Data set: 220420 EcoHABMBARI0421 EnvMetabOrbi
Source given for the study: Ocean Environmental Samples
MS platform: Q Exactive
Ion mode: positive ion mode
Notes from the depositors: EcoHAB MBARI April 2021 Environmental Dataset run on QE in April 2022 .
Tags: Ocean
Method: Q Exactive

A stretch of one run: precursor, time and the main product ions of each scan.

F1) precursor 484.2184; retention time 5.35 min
strong (>30%): 184.074 283.133 325.144 329.138 343.155 357.172 371.153 375.145 385.167 389.117 389.167 403.181 413.159 417.116 417.165 421.140 431.173 435.179 449.137 449.192 467.194 484.220

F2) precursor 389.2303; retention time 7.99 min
strong (>30%): 389.234
medium (5-30%): 93.070 95.049 105.070 109.065 117.070 121.101 135.080 145.101 149.097 311.164 329.176 339.194 357.206 371.185 371.222
weak (<5%): 79.054 119.086 123.080 161.096 201.091 345.167

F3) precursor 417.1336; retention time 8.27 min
strong (>30%): 417.135
medium (5-30%): 95.049 97.065 105.070 107.086 109.065 111.117 119.085 121.065 145.102 147.080 149.096 151.075 161.096 163.112 168.978 305.066 319.083 342.053 343.060 399.128 399.218

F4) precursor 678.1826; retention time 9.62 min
strong (>30%): 184.074
medium (5-30%): 86.097 104.107 125.000

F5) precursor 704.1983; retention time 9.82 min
strong (>30%): 184.074
medium (5-30%): 86.097 104.107 125.000

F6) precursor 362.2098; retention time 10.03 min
strong (>30%): 79.054 81.070 91.054 93.070 95.049 95.086 107.086 109.101 117.070 119.085 121.101 123.080 135.081 143.085 145.102 155.107 171.117 173.117 183.117 187.133 313.178 327.197
